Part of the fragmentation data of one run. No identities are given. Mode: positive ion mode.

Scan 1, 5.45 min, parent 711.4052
|m/z|INTENSITY|
|---:|---:|
|101.072|7|
|120.081|8|
|169.134|8|
|197.128|14|
|199.107|54|
|209.092|8|
|227.103|63|
|228.104|8|
|229.117|23|
|245.126|8|
|247.128|11|
|296.196|11|
|298.174|29|
|342.179|19|
|343.180|7|
|344.181|100|
|345.183|18|
|369.247|10|
|397.243|33|
|398.246|7|
|427.271|7|
|455.264|19|
|468.316|8|
|472.289|8|
|496.310|26|
|497.315|9|
|583.321|36|
|584.323|12|

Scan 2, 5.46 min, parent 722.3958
|m/z|INTENSITY|
|---:|---:|
|169.133|47|
|171.113|26|
|171.150|15|
|197.128|38|
|199.108|64|
|199.143|23|
|200.107|15|
|227.104|52|
|229.116|17|
|229.154|19|
|244.128|66|
|253.227|37|
|280.164|16|
|281.221|40|
|296.196|42|
|298.175|100|
|299.179|19|
|344.180|66|
|369.246|21|
|378.273|18|
|397.242|58|
|398.246|17|
|440.246|15|
|477.341|21|
|496.311|42|
|497.311|16|
|583.321|14|
|722.389|16|

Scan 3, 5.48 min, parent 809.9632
|m/z|INTENSITY|
|---:|---:|
|195.112|3|
|197.127|4|
|200.139|8|
|228.133|5|
|229.151|3|
|263.139|40|
|264.141|6|
|308.198|4|
|360.191|100|
|361.194|21|
|362.198|3|
|409.241|4|
|459.258|3|
|620.335|3|
|638.347|7|

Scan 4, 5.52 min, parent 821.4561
|m/z|INTENSITY|
|---:|---:|
|126.057|12|
|169.136|12|
|195.118|18|
|197.132|11|
|200.140|44|
|228.133|14|
|229.152|27|
|230.113|14|
|233.125|14|
|245.118|15|
|263.139|91|
|264.138|11|
|326.204|10|
|332.157|10|
|337.221|16|
|360.191|100|
|361.195|37|
|365.216|14|
|382.171|11|
|409.237|10|
|478.764|10|
|659.882|9|
|707.388|27|
|707.887|39|
|708.398|14|
|708.894|12|
|793.422|10|
|819.901|10|

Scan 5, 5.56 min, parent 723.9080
|m/z|INTENSITY|
|---:|---:|
|116.070|49|
|120.080|18|
|136.076|67|
|169.135|14|
|183.150|37|
|199.107|17|
|200.140|13|
|211.144|24|
|215.136|14|
|217.134|100|
|218.137|17|
|229.154|35|
|235.141|42|
|244.125|15|
|245.128|44|
|261.123|17|
|263.136|47|
|326.206|23|
|337.217|13|
|340.154|15|
|382.242|16|
|470.785|18|
|490.313|13|
|502.277|23|
|587.366|22|
|592.847|18|
|615.364|26|
|616.364|13|

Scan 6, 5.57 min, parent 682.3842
|m/z|INTENSITY|
|---:|---:|
|86.099|25|
|169.133|18|
|195.113|36|
|197.130|34|
|211.145|23|
|217.133|27|
|226.117|31|
|227.102|26|
|229.155|26|
|245.131|22|
|263.138|86|
|296.190|22|
|298.176|18|
|310.211|23|
|340.159|22|
|340.268|18|
|341.181|26|
|343.186|21|
|344.180|20|
|353.131|18|
|360.190|100|
|361.191|28|
|381.284|18|
|449.254|20|
|453.242|19|
|550.295|27|
|639.344|21|
|651.279|19|

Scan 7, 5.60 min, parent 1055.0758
|m/z|INTENSITY|
|---:|---:|
|183.110|7|
|200.139|23|
|209.091|7|
|228.133|9|
|229.139|8|
|245.112|100|
|246.116|17|
|308.195|10|
|325.187|8|
|355.159|8|
|373.170|14|
|409.239|13|
|455.263|10|
|537.303|7|
|583.322|28|
|584.326|15|
|621.335|8|
|636.367|7|
|818.950|16|
|819.452|11|
|827.425|27|
|828.432|23|
|849.406|7|
|941.011|48|
|941.509|34|
|942.015|14|
|942.513|13|
|1055.067|7|

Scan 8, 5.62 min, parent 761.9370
|m/z|INTENSITY|
|---:|---:|
|147.079|23|
|155.082|23|
|183.147|16|
|185.162|15|
|197.129|18|
|211.143|9|
|213.157|14|
|226.118|12|
|227.102|15|
|229.155|71|
|230.115|15|
|235.144|9|
|244.129|100|
|245.128|14|
|263.133|17|
|286.174|19|
|310.214|12|
|321.162|11|
|325.189|21|
|337.223|20|
|360.190|12|
|365.218|20|
|383.226|36|
|409.275|9|
|424.249|10|
|440.239|9|
|464.280|11|
|577.371|10|

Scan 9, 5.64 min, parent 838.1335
|m/z|INTENSITY|
|---:|---:|
|120.082|6|
|148.062|6|
|169.131|8|
|195.110|8|
|197.127|8|
|201.122|7|
|226.117|16|
|229.154|11|
|245.113|100|
|246.116|10|
|337.225|6|
|340.160|19|
|342.181|8|
|343.181|6|
|355.157|8|
|453.243|14|
|455.262|12|
|472.292|6|
|486.264|6|
|583.320|30|
|584.326|10|
|638.343|8|
|644.012|6|
|653.359|16|
|793.420|6|
|821.419|18|
|822.420|7|
|828.432|12|

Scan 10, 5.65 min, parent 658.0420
|m/z|INTENSITY|
|---:|---:|
|120.082|11|
|126.056|12|
|169.134|11|
|170.138|11|
|171.149|14|
|183.151|14|
|197.130|13|
|199.077|14|
|209.090|19|
|211.143|17|
|217.132|39|
|229.155|13|
|233.164|12|
|245.113|100|
|246.116|28|
|294.182|15|
|308.195|15|
|309.195|12|
|342.183|20|
|343.183|15|
|344.188|11|
|358.213|13|
|409.232|12|
|421.277|14|
|427.271|14|
|455.264|30|
|583.322|24|
|638.349|13|

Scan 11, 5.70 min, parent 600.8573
|m/z|INTENSITY|
|---:|---:|
|86.100|26|
|100.949|15|
|110.075|51|
|120.079|16|
|127.088|26|
|143.122|15|
|155.082|42|
|183.149|26|
|195.148|16|
|211.138|17|
|212.139|18|
|215.145|19|
|229.153|100|
|230.158|30|
|245.128|30|
|251.148|23|
|266.151|17|
|279.145|16|
|286.186|16|
|287.178|17|
|348.205|24|
|349.205|20|
|365.231|19|
|383.231|44|
|384.221|17|
|399.199|16|
|433.296|16|
|461.286|25|

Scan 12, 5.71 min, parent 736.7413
|m/z|INTENSITY|
|---:|---:|
|155.117|23|
|169.135|15|
|183.113|14|
|197.130|20|
|199.109|13|
|200.139|100|
|201.143|14|
|209.087|10|
|227.103|15|
|228.137|29|
|229.119|13|
|229.148|11|
|230.110|11|
|245.128|10|
|296.195|11|
|308.197|15|
|312.193|9|
|342.181|23|
|344.180|46|
|368.205|11|
|409.240|13|
|455.265|11|
|474.738|19|
|475.247|13|
|537.306|17|
|583.322|27|
|620.340|12|
|638.348|13|

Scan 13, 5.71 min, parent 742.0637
|m/z|INTENSITY|
|---:|---:|
|86.096|9|
|126.054|13|
|141.102|22|
|155.118|17|
|183.112|11|
|183.148|20|
|195.113|7|
|197.128|5|
|199.106|6|
|200.140|100|
|201.140|17|
|211.144|9|
|212.154|5|
|227.102|7|
|228.133|12|
|229.151|8|
|244.130|5|
|308.193|6|
|325.180|6|
|344.180|8|
|390.212|5|
|474.740|10|
|601.327|5|
|633.676|5|
|638.342|5|
|666.019|13|
|666.353|6|
|666.689|11|

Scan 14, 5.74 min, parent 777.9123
|m/z|INTENSITY|
|---:|---:|
|169.134|58|
|170.138|26|
|197.129|26|
|199.109|27|
|227.102|31|
|229.118|36|
|229.153|41|
|244.123|19|
|245.125|25|
|292.127|20|
|296.193|33|
|310.138|52|
|311.141|21|
|342.177|18|
|344.180|45|
|381.212|45|
|382.221|16|
|389.222|16|
|409.205|100|
|410.211|27|
|480.278|30|
|508.276|70|
|509.272|39|
|555.338|19|
|584.325|20|
|601.332|18|
|602.335|17|
|629.330|21|

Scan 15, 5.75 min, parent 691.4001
|m/z|INTENSITY|
|---:|---:|
|86.097|33|
|120.082|54|
|126.055|29|
|169.133|30|
|183.150|56|
|199.107|37|
|211.143|71|
|217.132|39|
|227.101|58|
|229.117|61|
|245.128|75|
|247.125|37|
|292.163|28|
|296.198|34|
|308.197|62|
|342.180|46|
|344.180|100|
|355.155|29|
|358.214|31|
|395.268|33|
|427.271|45|
|455.265|57|
|472.292|34|
|555.327|33|
|583.323|100|
|584.320|83|
|638.348|57|
|639.351|32|

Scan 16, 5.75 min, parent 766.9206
|m/z|INTENSITY|
|---:|---:|
|169.133|69|
|183.145|32|
|199.110|45|
|200.142|18|
|217.138|38|
|227.101|61|
|228.107|18|
|229.120|35|
|229.155|21|
|245.119|21|
|247.129|20|
|292.130|18|
|306.139|29|
|310.140|26|
|326.171|24|
|342.177|32|
|344.180|100|
|345.184|20|
|381.211|37|
|383.216|27|
|409.207|67|
|410.211|27|
|455.264|27|
|472.290|20|
|480.278|40|
|508.274|41|
|554.348|19|
|583.318|74|

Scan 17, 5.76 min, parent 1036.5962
|m/z|INTENSITY|
|---:|---:|
|86.099|6|
|126.055|5|
|199.108|16|
|227.102|32|
|228.103|9|
|229.118|11|
|247.127|7|
|314.185|7|
|326.169|5|
|342.181|8|
|344.181|100|
|345.184|20|
|454.234|14|
|455.263|8|
|472.242|9|
|472.286|9|
|555.328|5|
|583.325|26|
|584.324|7|
|585.322|5|
|621.877|4|
|638.352|8|
|650.384|7|
|751.434|8|
|926.497|32|
|927.501|14|
|928.512|7|
|1032.606|6|

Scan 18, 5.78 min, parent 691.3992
|m/z|INTENSITY|
|---:|---:|
|101.072|32|
|120.081|29|
|169.135|30|
|183.108|27|
|183.149|90|
|195.115|43|
|197.129|30|
|199.105|84|
|211.144|34|
|217.134|35|
|227.103|59|
|229.116|43|
|229.156|31|
|245.124|85|
|250.119|51|
|296.194|32|
|306.147|27|
|308.196|59|
|342.182|52|
|343.186|27|
|344.181|84|
|358.212|37|
|427.270|31|
|455.260|100|
|555.324|44|
|574.338|30|
|583.325|71|
|584.329|34|

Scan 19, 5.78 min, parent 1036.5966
|m/z|INTENSITY|
|---:|---:|
|199.107|10|
|211.141|6|
|227.103|22|
|229.115|19|
|247.127|5|
|326.169|7|
|342.184|10|
|344.180|100|
|345.185|27|
|391.232|5|
|454.227|5|
|455.260|8|
|456.271|5|
|472.289|5|
|537.302|5|
|555.327|7|
|583.322|26|
|584.325|10|
|638.348|6|
|733.419|5|
|751.434|7|
|753.437|5|
|783.443|5|
|809.423|5|
|926.496|21|
|927.498|15|
|928.502|9|
|947.550|5|

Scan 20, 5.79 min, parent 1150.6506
|m/z|INTENSITY|
|---:|---:|
|225.159|29|
|242.145|8|
|245.126|7|
|322.211|10|
|342.177|7|
|344.181|13|
|425.214|7|
|454.228|14|
|455.264|31|
|456.264|14|
|472.237|27|
|472.289|10|
|486.267|8|
|555.323|16|
|566.327|7|
|583.322|77|
|583.427|8|
|584.323|48|
|585.326|7|
|807.472|48|
|808.477|20|
|809.483|12|
|910.495|11|
|926.498|100|
|927.500|55|
|928.502|27|
|928.573|7|
|1150.654|46|

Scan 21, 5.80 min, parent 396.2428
|m/z|INTENSITY|
|---:|---:|
|103.061|10|
|118.127|11|
|130.054|11|
|158.096|10|
|185.108|35|
|195.061|15|
|195.090|18|
|197.107|11|
|212.118|100|
|219.940|11|
|222.939|12|
|223.087|20|
|229.153|19|
|249.008|11|
|253.046|11|
|285.085|14|
|304.191|11|
|307.180|12|
|308.179|11|
|309.910|10|
|320.174|12|
|325.139|16|
|325.203|41|
|353.198|32|
|354.197|18|
|372.822|12|
|381.194|10|
|387.441|11|

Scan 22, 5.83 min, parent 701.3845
|m/z|INTENSITY|
|---:|---:|
|120.081|17|
|127.086|29|
|155.081|72|
|183.149|50|
|184.151|11|
|195.149|16|
|200.105|13|
|211.141|38|
|212.145|12|
|217.133|27|
|227.106|13|
|229.153|100|
|230.156|30|
|245.122|22|
|263.135|17|
|274.153|17|
|286.177|51|
|287.177|14|
|302.147|23|
|371.210|15|
|383.226|78|
|399.202|15|
|484.287|19|
|530.298|13|
|583.355|16|
|605.309|12|
|611.353|15|
|644.009|30|

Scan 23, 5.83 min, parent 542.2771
|m/z|INTENSITY|
|---:|---:|
|116.072|35|
|120.080|64|
|136.077|100|
|155.081|56|
|167.082|30|
|169.130|29|
|183.149|58|
|188.144|25|
|197.124|23|
|213.087|74|
|217.133|68|
|229.154|41|
|233.134|33|
|245.131|56|
|252.131|29|
|261.123|24|
|266.148|30|
|284.156|29|
|312.156|40|
|337.222|73|
|365.220|24|
|376.212|23|
|399.203|29|
|408.184|22|
|447.211|22|
|475.216|48|
|484.289|27|
|512.290|21|

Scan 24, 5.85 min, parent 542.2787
|m/z|INTENSITY|
|---:|---:|
|110.073|19|
|127.087|23|
|136.075|100|
|138.128|35|
|155.083|39|
|183.150|58|
|187.107|42|
|195.075|20|
|207.086|16|
|211.140|21|
|213.087|64|
|217.132|36|
|240.170|17|
|245.128|45|
|252.133|31|
|261.124|26|
|270.111|24|
|279.133|17|
|284.159|56|
|285.156|17|
|285.195|22|
|312.154|22|
|313.157|18|
|333.169|18|
|337.221|40|
|365.215|25|
|399.199|24|
|475.219|36|

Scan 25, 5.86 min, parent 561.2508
|m/z|INTENSITY|
|---:|---:|
|136.076|11|
|140.143|29|
|204.138|100|
|205.142|14|
|217.132|15|
|218.116|9|
|229.154|72|
|230.157|17|
|259.121|11|
|272.131|10|
|301.144|11|
|303.204|77|
|304.209|37|
|331.201|17|
|345.669|10|
|394.190|26|
|396.187|11|
|429.700|12|
|430.181|18|
|430.689|15|
|441.215|18|
|441.713|21|
|442.222|11|
|476.226|10|
|512.750|11|
|525.258|21|
|547.250|12|
|561.250|27|

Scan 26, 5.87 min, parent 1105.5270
|m/z|INTENSITY|
|---:|---:|
|135.005|9|
|138.915|9|
|169.132|9|
|200.141|9|
|229.160|12|
|244.132|9|
|249.146|9|
|299.177|8|
|308.191|11|
|345.170|9|
|346.190|10|
|427.270|9|
|464.259|9|
|583.320|10|
|584.317|10|
|638.346|8|
|655.849|8|
|733.784|9|
|754.127|10|
|796.242|9|
|839.243|9|
|840.407|8|
|926.505|12|
|927.904|9|
|975.042|9|
|1078.628|11|
|1084.559|9|
|1105.533|100|

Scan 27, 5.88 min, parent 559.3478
|m/z|INTENSITY|
|---:|---:|
|63.999|16|
|129.068|15|
|131.059|15|
|140.144|71|
|162.094|16|
|204.139|100|
|204.175|15|
|205.140|22|
|217.013|15|
|229.155|55|
|230.159|44|
|232.133|17|
|244.128|15|
|289.123|16|
|303.204|97|
|304.212|64|
|305.218|18|
|331.202|23|
|336.158|18|
|338.151|17|
|346.693|16|
|360.193|18|
|394.191|24|
|394.705|15|
|454.710|16|
|455.995|16|
|525.256|23|
|525.759|17|

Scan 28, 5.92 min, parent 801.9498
|m/z|INTENSITY|
|---:|---:|
|86.095|17|
|116.071|13|
|195.112|15|
|199.068|13|
|199.108|17|
|229.153|19|
|229.195|14|
|263.141|20|
|264.145|24|
|266.206|14|
|274.123|13|
|283.175|15|
|296.199|30|
|342.199|14|
|347.150|14|
|359.195|14|
|360.190|100|
|361.194|31|
|362.341|13|
|368.203|13|
|409.242|19|
|409.317|15|
|434.503|13|
|455.876|14|
|496.368|14|
|519.284|14|
|554.793|13|
|769.418|22|

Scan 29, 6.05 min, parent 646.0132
|m/z|INTENSITY|
|---:|---:|
|96.959|17|
|98.060|16|
|110.095|11|
|112.113|11|
|211.146|13|
|213.120|35|
|225.837|11|
|229.153|85|
|230.159|20|
|241.061|12|
|244.127|21|
|245.131|9|
|257.150|30|
|259.176|12|
|263.134|10|
|287.185|18|
|290.182|9|
|296.159|14|
|340.186|22|
|344.163|8|
|357.217|9|
|360.191|16|
|388.192|23|
|408.099|9|
|470.667|10|
|485.240|9|
|603.361|10|
|644.006|100|

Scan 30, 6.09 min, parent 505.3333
|m/z|INTENSITY|
|---:|---:|
|140.904|4|
|162.052|5|
|166.170|4|
|176.069|4|
|212.823|4|
|215.146|4|
|228.140|4|
|229.195|5|
|243.056|4|
|246.904|4|
|251.016|5|
|264.095|5|
|277.103|4|
|291.067|5|
|295.193|6|
|308.184|4|
|311.259|4|
|338.148|4|
|351.249|5|
|360.248|5|
|401.691|5|
|433.683|4|
|437.209|5|
|459.210|4|
|468.191|4|
|494.735|4|
|498.252|4|
|505.334|100|

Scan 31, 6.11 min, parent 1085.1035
|m/z|INTENSITY|
|---:|---:|
|169.140|15|
|195.142|17|
|199.141|12|
|227.100|22|
|245.102|13|
|247.123|29|
|334.815|15|
|341.174|13|
|344.179|100|
|344.830|14|
|345.192|16|
|365.205|13|
|517.311|14|
|583.327|29|
|583.464|13|
|584.320|15|
|610.369|14|
|621.322|14|
|638.345|19|
|639.370|18|
|716.674|13|
|724.363|19|
|751.770|13|
|827.422|17|
|848.439|14|
|926.500|38|
|978.447|13|
|1076.047|13|

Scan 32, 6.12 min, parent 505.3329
|m/z|INTENSITY|
|---:|---:|
|109.100|3|
|130.066|2|
|137.818|2|
|154.164|2|
|156.177|2|
|162.012|2|
|162.868|2|
|174.072|2|
|213.123|3|
|216.999|2|
|226.118|2|
|226.159|2|
|229.153|4|
|298.006|2|
|307.121|2|
|337.107|2|
|361.010|2|
|362.239|2|
|392.855|2|
|397.491|2|
|405.013|2|
|413.854|2|
|425.173|2|
|426.695|2|
|470.253|2|
|470.917|2|
|480.199|2|
|505.333|100|

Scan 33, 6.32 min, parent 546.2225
|m/z|INTENSITY|
|---:|---:|
|61.007|7|
|115.043|9|
|130.050|9|
|134.928|10|
|171.044|46|
|173.052|10|
|177.109|8|
|181.068|12|
|182.071|9|
|199.076|100|
|200.077|20|
|213.124|7|
|215.123|7|
|228.091|9|
|228.927|7|
|229.166|9|
|251.161|9|
|256.096|20|
|271.146|7|
|300.064|13|
|300.092|8|
|312.028|8|
|357.063|7|
|400.409|8|
|417.136|7|
|427.261|7|
|433.273|7|
|451.228|7|

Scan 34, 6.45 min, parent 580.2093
|m/z|INTENSITY|
|---:|---:|
|132.987|11|
|144.070|13|
|153.033|12|
|158.156|13|
|171.048|24|
|181.067|12|
|185.119|10|
|198.878|12|
|199.075|100|
|200.082|18|
|212.087|11|
|229.158|13|
|252.801|12|
|256.093|34|
|282.998|11|
|296.810|10|
|330.858|10|
|390.825|12|
|410.959|10|
|411.108|11|
|421.806|10|
|432.066|10|
|432.777|11|
|443.061|12|
|473.670|11|
|474.860|15|
|496.084|12|
|513.192|12|

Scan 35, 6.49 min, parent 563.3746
|m/z|INTENSITY|
|---:|---:|
|84.045|3|
|90.978|3|
|94.976|3|
|107.974|3|
|133.898|3|
|195.114|3|
|238.125|3|
|241.042|3|
|244.092|3|
|251.206|3|
|294.898|3|
|295.165|5|
|321.103|3|
|325.095|3|
|331.177|3|
|353.160|3|
|358.221|3|
|379.922|3|
|435.134|3|
|437.841|3|
|455.275|3|
|459.270|3|
|514.381|3|
|530.337|3|
|537.692|3|
|540.946|3|
|561.441|3|
|563.377|100|

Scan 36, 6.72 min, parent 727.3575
|m/z|INTENSITY|
|---:|---:|
|116.073|21|
|160.014|11|
|183.150|42|
|184.154|10|
|200.080|12|
|211.145|19|
|212.145|18|
|219.048|10|
|225.956|11|
|261.119|10|
|263.079|11|
|272.897|13|
|306.021|11|
|308.079|11|
|374.158|100|
|374.228|14|
|375.163|30|
|376.166|23|
|377.898|13|
|391.891|12|
|403.153|20|
|472.010|12|
|499.935|12|
|510.691|10|
|590.679|11|
|596.010|11|
|644.010|40|
|713.958|11|

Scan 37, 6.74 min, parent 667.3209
|m/z|INTENSITY|
|---:|---:|
|108.990|11|
|149.012|11|
|185.073|9|
|187.107|8|
|196.862|8|
|208.068|9|
|208.099|10|
|211.121|8|
|213.066|9|
|223.118|10|
|234.118|12|
|264.112|100|
|265.119|10|
|292.106|67|
|292.150|11|
|319.236|11|
|350.996|11|
|366.223|11|
|397.118|9|
|415.011|9|
|416.256|10|
|425.079|10|
|437.209|9|
|440.249|8|
|442.241|10|
|474.865|11|
|492.703|8|
|622.022|29|

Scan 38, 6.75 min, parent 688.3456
|m/z|INTENSITY|
|---:|---:|
|116.073|13|
|183.149|88|
|184.155|9|
|199.091|8|
|211.145|42|
|212.148|17|
|229.154|15|
|250.057|12|
|268.070|51|
|279.095|15|
|292.833|10|
|315.133|9|
|326.210|33|
|335.148|100|
|336.149|26|
|363.144|50|
|364.217|8|
|394.844|8|
|428.828|8|
|442.663|11|
|460.191|13|
|461.197|8|
|466.811|9|
|482.812|8|
|519.008|8|
|548.723|9|
|622.027|12|
|644.005|8|

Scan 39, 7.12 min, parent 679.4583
|m/z|INTENSITY|
|---:|---:|
|99.011|6|
|133.971|5|
|135.081|6|
|140.942|7|
|142.172|6|
|162.057|6|
|168.859|8|
|232.148|5|
|245.109|8|
|266.920|5|
|288.063|5|
|309.201|5|
|329.222|5|
|349.252|5|
|360.274|8|
|397.019|5|
|423.183|5|
|431.116|6|
|433.083|5|
|437.198|8|
|473.233|5|
|510.749|5|
|516.851|6|
|533.597|5|
|534.741|5|
|584.790|6|
|632.350|5|
|679.459|100|

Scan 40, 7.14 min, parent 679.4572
|m/z|INTENSITY|
|---:|---:|
|116.009|4|
|135.136|3|
|156.071|3|
|158.967|5|
|163.109|3|
|188.878|4|
|196.048|4|
|196.954|5|
|227.012|4|
|243.723|3|
|316.847|3|
|323.176|4|
|324.894|5|
|334.161|3|
|335.966|3|
|337.235|4|
|356.905|3|
|364.995|5|
|382.760|4|
|385.175|3|
|409.755|4|
|445.822|3|
|478.015|3|
|517.940|4|
|645.752|4|
|659.014|4|
|676.671|5|
|679.461|100|

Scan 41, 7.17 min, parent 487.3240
|m/z|INTENSITY|
|---:|---:|
|110.064|10|
|122.006|6|
|133.067|8|
|145.011|6|
|159.090|7|
|162.060|6|
|170.861|8|
|172.048|6|
|184.068|6|
|223.067|5|
|248.911|6|
|254.084|7|
|293.048|6|
|313.026|8|
|314.209|6|
|322.905|6|
|330.256|6|
|332.894|6|
|339.052|9|
|350.780|6|
|408.831|6|
|445.327|6|
|448.298|7|
|451.908|7|
|454.121|6|
|485.222|6|
|485.393|6|
|487.321|100|

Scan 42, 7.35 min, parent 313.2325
|m/z|INTENSITY|
|---:|---:|
|71.923|10|
|95.052|10|
|105.038|9|
|110.977|11|
|149.064|11|
|164.833|9|
|164.919|7|
|169.021|6|
|169.096|7|
|170.080|7|
|181.121|12|
|200.902|9|
|220.135|8|
|225.040|6|
|229.057|9|
|235.016|6|
|244.036|7|
|254.113|7|
|256.912|6|
|258.054|7|
|259.103|7|
|270.129|8|
|273.064|9|
|277.106|6|
|293.330|10|
|295.216|6|
|296.290|9|
|313.233|100|

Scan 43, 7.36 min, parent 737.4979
|m/z|INTENSITY|
|---:|---:|
|74.071|5|
|120.047|4|
|124.088|4|
|136.011|4|
|136.917|3|
|142.936|3|
|168.949|4|
|248.811|3|
|265.986|3|
|266.917|4|
|297.039|3|
|359.943|4|
|378.942|5|
|395.125|3|
|408.180|3|
|427.981|3|
|459.304|4|
|496.736|4|
|545.780|4|
|560.686|5|
|578.185|4|
|580.505|4|
|619.148|3|
|645.717|4|
|681.053|4|
|695.352|4|
|704.023|3|
|737.501|100|

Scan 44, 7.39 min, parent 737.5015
|m/z|INTENSITY|
|---:|---:|
|117.088|6|
|122.096|8|
|165.919|5|
|177.112|5|
|245.018|6|
|258.901|6|
|277.206|6|
|316.730|7|
|378.919|6|
|414.505|6|
|420.782|6|
|424.673|6|
|434.094|5|
|462.394|6|
|467.215|6|
|493.017|6|
|497.095|5|
|511.028|7|
|532.661|8|
|550.168|5|
|601.756|6|
|621.167|6|
|633.020|6|
|652.585|5|
|659.959|5|
|716.989|5|
|735.115|7|
|737.501|100|

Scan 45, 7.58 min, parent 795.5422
|m/z|INTENSITY|
|---:|---:|
|122.988|7|
|128.949|5|
|133.088|5|
|135.102|6|
|143.982|7|
|217.113|6|
|223.032|6|
|229.222|5|
|247.033|6|
|267.112|6|
|278.113|5|
|378.857|6|
|398.145|5|
|409.772|5|
|516.205|6|
|539.039|5|
|547.495|6|
|574.358|5|
|628.721|7|
|635.378|5|
|649.055|6|
|699.063|5|
|752.933|5|
|762.800|7|
|763.321|7|
|792.987|5|
|793.466|6|
|795.540|100|

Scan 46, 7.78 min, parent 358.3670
|m/z|INTENSITY|
|---:|---:|
|106.084|9|
|133.065|10|
|149.102|9|
|164.996|8|
|184.978|9|
|185.945|7|
|186.219|9|
|187.226|7|
|190.080|7|
|194.850|7|
|195.081|8|
|229.030|9|
|235.074|8|
|243.291|10|
|245.196|9|
|265.118|7|
|272.165|10|
|276.329|9|
|292.269|9|
|303.166|9|
|305.072|10|
|315.341|8|
|318.086|8|
|324.360|10|
|325.367|8|
|338.291|7|
|341.358|9|
|358.367|100|

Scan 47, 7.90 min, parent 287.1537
|m/z|INTENSITY|
|---:|---:|
|92.986|7|
|108.133|7|
|109.100|9|
|124.090|9|
|131.077|8|
|135.146|8|
|148.087|9|
|157.093|8|
|166.106|9|
|168.975|7|
|178.130|8|
|180.080|100|
|181.089|16|
|183.105|15|
|187.112|8|
|192.083|7|
|197.104|14|
|198.091|10|
|198.117|36|
|201.110|16|
|213.078|10|
|216.920|7|
|224.122|7|
|225.222|8|
|245.140|7|
|272.127|8|
|272.152|7|
|285.330|8|

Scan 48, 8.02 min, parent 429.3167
|m/z|INTENSITY|
|---:|---:|
|138.901|5|
|140.916|8|
|140.961|8|
|155.069|7|
|158.965|7|
|166.842|5|
|171.134|9|
|173.004|6|
|175.136|5|
|176.061|6|
|183.080|6|
|189.050|9|
|196.868|5|
|208.843|8|
|244.863|6|
|261.122|5|
|301.120|6|
|302.868|7|
|309.246|8|
|310.247|8|
|311.284|7|
|321.196|5|
|324.320|7|
|335.048|7|
|369.028|6|
|422.660|7|
|427.139|5|
|429.317|100|

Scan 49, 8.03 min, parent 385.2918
|m/z|INTENSITY|
|---:|---:|
|80.954|5|
|108.110|5|
|122.110|7|
|128.953|6|
|130.053|7|
|134.066|8|
|147.121|8|
|153.031|6|
|163.152|6|
|176.061|10|
|184.203|6|
|227.171|8|
|243.291|7|
|271.143|8|
|283.051|4|
|300.114|8|
|316.207|8|
|322.216|5|
|324.217|5|
|324.332|6|
|328.098|5|
|328.156|5|
|329.129|5|
|343.167|12|
|344.214|7|
|369.135|7|
|383.266|6|
|385.289|100|

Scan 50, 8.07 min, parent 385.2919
|m/z|INTENSITY|
|---:|---:|
|96.082|8|
|110.067|6|
|127.073|6|
|137.059|5|
|143.117|4|
|185.985|4|
|195.023|5|
|198.111|6|
|198.999|10|
|206.836|6|
|211.098|4|
|215.138|5|
|227.099|4|
|229.996|5|
|245.093|6|
|272.841|4|
|274.844|6|
|283.319|6|
|288.050|5|
|296.933|6|
|300.141|7|
|325.270|4|
|325.314|4|
|340.290|5|
|341.199|8|
|366.999|4|
|383.269|5|
|385.289|100|

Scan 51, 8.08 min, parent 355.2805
|m/z|INTENSITY|
|---:|---:|
|87.970|11|
|90.902|9|
|97.049|12|
|109.044|11|
|111.082|8|
|118.073|9|
|124.090|14|
|131.088|12|
|142.905|9|
|143.093|10|
|147.111|11|
|148.084|11|
|181.071|9|
|187.226|9|
|198.928|9|
|213.093|9|
|219.174|9|
|230.140|9|
|231.150|13|
|242.099|8|
|247.151|8|
|273.229|8|
|285.324|10|
|311.354|13|
|313.279|12|
|353.305|11|
|353.720|11|
|355.280|100|

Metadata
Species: Staphylococcus aureus
Mass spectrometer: maxis
Preparation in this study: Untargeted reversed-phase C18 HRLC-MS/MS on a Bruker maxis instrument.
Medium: CA-MHB
Dataset: UCSD U01 iARM Preliminary Metabolomics Untargeted RP-C18
Keywords: UCSD U01
Repository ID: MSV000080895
